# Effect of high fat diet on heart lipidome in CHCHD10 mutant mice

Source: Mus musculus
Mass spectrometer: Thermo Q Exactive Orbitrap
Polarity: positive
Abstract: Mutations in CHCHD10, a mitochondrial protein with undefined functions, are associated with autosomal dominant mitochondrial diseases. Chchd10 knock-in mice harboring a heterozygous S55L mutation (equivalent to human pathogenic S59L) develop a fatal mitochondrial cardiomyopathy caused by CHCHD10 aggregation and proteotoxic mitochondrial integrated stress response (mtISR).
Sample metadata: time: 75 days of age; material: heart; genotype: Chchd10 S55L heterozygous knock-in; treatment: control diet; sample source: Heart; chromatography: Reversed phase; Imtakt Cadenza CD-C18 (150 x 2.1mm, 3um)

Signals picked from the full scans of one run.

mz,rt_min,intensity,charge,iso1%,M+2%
839.783,25.73,3.0e5,1,66,-
1040.955,25.73,2.8e5,1,66,-
619.602,25.75,7.4e5,1,45,13
874.857,25.75,2.9e5,-,-,-
892.869,25.77,2.9e6,1,62,22
897.823,25.77,6.5e5,1,62,18
808.811,25.77,3.8e5,1,59,-
988.926,25.80,6.0e6,1,66,25
758.570,25.80,8.4e5,1,41,-
993.882,25.80,6.5e5,1,62,20
593.587,25.80,5.5e5,1,39,-
782.570,25.80,5.0e5,-,-,-
785.589,25.80,2.9e5,-,-,-
962.910,25.82,5.1e6,1,67,26
737.058,25.82,7.7e5,-,-,-
866.853,25.82,6.6e5,1,64,19
967.866,25.82,5.4e5,1,67,23
938.898,25.84,3.3e5,1,46,-
996.932,25.86,3.2e5,1,69,-
848.841,25.88,3.6e5,-,-,-
529.440,25.90,3.5e5,-,-,-
1002.941,25.94,5.8e5,1,69,38
976.926,25.96,7.8e5,1,61,-
950.907,25.96,6.4e5,1,61,-
888.874,26.00,3.5e5,1,60,-
972.934,26.02,3.5e5,1,79,20
1042.973,26.04,4.2e5,1,83,-
946.917,26.06,9.4e5,1,62,20
862.858,26.06,5.2e5,1,67,17
1016.958,26.08,8.6e5,1,69,28
920.901,26.10,7.0e5,1,71,24
990.942,26.14,9.3e5,1,71,27
1071.006,26.39,4.5e5,1,77,37
1044.990,26.41,4.1e5,1,74,30
890.890,26.41,3.5e5,1,65,23
1099.038,26.74,5.1e5,1,84,30
1125.053,26.76,3.2e5,1,82,40
1073.022,26.79,3.9e5,1,79,32
758.570,26.97,6.0e5,1,43,-
784.586,26.97,3.2e5,1,49,-
